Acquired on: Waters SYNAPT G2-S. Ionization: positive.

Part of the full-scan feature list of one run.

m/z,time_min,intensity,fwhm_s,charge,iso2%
191.068,23.14,7.4e2,9,-,-
1169.304,23.14,4.0e2,2,-,-
503.086,23.14,3.7e2,45,-,-
551.607,23.16,5.1e2,3,-,-
115.019,23.16,5.1e2,12,-,-
503.033,23.16,4.1e2,12,-,-
349.102,23.16,3.9e2,5,-,-
242.277,23.17,5.5e2,16,-,-
1057.230,23.17,5.2e2,4,-,-
1172.286,23.18,6.8e2,11,1,35
258.271,23.18,4.7e2,3,-,-
1099.258,23.18,4.5e2,3,1,-
104.999,23.18,3.7e2,13,-,-
230.241,23.18,6.9e2,6,-,-
1194.031,23.18,4.4e2,16,-,-
1059.247,23.18,4.0e2,15,-,-
911.209,23.18,3.9e2,13,-,-
495.042,23.19,4.9e2,10,-,-
265.042,23.20,5.2e2,10,-,-
689.164,23.20,3.8e2,2,-,-
1172.267,23.20,3.7e2,2,-,-
983.220,23.21,5.7e2,5,-,-
910.200,23.21,3.9e2,4,-,-
1058.231,23.24,5.5e2,3,-,-
252.027,23.24,5.3e2,26,-,-
413.964,23.24,3.7e2,5,-,-
751.199,23.26,4.6e2,6,-,-
952.233,23.26,3.7e2,8,-,-
762.181,23.26,8.2e2,6,-,-
1171.298,23.26,6.1e2,4,-,-
1133.258,23.26,3.7e2,11,-,-
984.239,23.27,7.7e2,3,-,-
910.213,23.27,7.5e2,17,-,-
1098.259,23.27,5.9e2,4,-,-
237.052,23.27,5.5e2,9,-,-
362.357,23.27,4.0e2,4,-,-
444.041,23.27,8.3e2,3,-,-
802.212,23.27,4.1e2,3,1,-
411.966,23.27,3.7e2,7,-,-
1025.253,23.29,7.1e2,13,-,-
355.057,23.29,5.9e2,10,-,-
984.228,23.30,8.1e2,13,-,-
801.202,23.31,8.1e2,7,-,-
877.232,23.31,4.2e2,5,-,-
450.029,23.33,4.4e2,13,-,-
605.037,23.33,4.3e2,4,-,-
1025.264,23.36,4.2e2,5,1,-
263.097,23.36,4.1e2,8,-,-
751.201,23.37,4.7e2,13,-,-
762.182,23.38,8.3e2,21,1,-
951.239,23.38,7.1e2,16,-,-
1057.257,23.38,6.5e2,4,-,-
487.486,23.38,6.5e2,28,-,-
985.227,23.38,3.9e2,16,-,-
1173.287,23.42,4.6e2,6,-,-
615.153,23.42,3.9e2,11,-,-
800.204,23.43,5.1e2,4,-,-
1132.269,23.43,3.6e2,10,1,-
837.197,23.44,4.6e2,7,-,-
464.967,23.44,5.0e2,5,-,-
951.227,23.44,4.6e2,5,-,-
911.217,23.44,4.1e2,7,-,-
607.036,23.44,4.0e2,6,-,-
801.213,23.45,7.0e2,10,-,-
1098.256,23.45,5.5e2,5,-,-
182.186,23.45,4.0e2,15,-,-
983.242,23.49,5.8e2,12,-,-
519.964,23.50,6.4e2,24,-,-
237.058,23.50,4.6e2,1,-,-
1132.252,23.51,8.2e2,6,-,-
710.173,23.51,4.1e2,26,-,-
539.143,23.51,4.1e2,10,-,-
503.034,23.51,3.8e2,4,-,-
1026.248,23.51,3.6e2,3,-,-
1132.265,23.52,5.9e2,3,-,-
160.041,23.52,4.6e2,5,-,-
911.210,23.52,4.2e2,6,-,-
1023.237,23.52,6.0e2,3,-,-
281.042,23.54,5.1e2,7,-,-
252.030,23.54,4.7e2,4,-,-
217.044,23.54,4.1e2,5,-,-
984.237,23.54,6.1e2,5,-,-
1099.272,23.54,5.6e2,7,-,-
242.275,23.55,4.1e2,7,-,-
551.608,23.55,4.0e2,8,-,-
459.461,23.60,6.7e2,5,-,-
237.055,23.60,4.6e2,5,-,-
442.042,23.62,5.1e2,7,-,-
237.050,23.63,4.1e2,19,-,-
1025.263,23.64,5.1e2,7,-,-
983.244,23.66,5.8e2,5,-,-
836.207,23.66,3.8e2,3,-,-
521.961,23.68,6.3e2,16,-,-
448.038,23.68,4.2e2,5,-,-
981.223,23.69,6.5e2,3,-,-
983.220,23.69,7.4e2,2,-,-
1058.253,23.69,5.5e2,19,-,-
1173.279,23.69,5.5e2,6,-,-
539.144,23.69,5.4e2,2,-,-
466.964,23.69,5.2e2,6,-,-
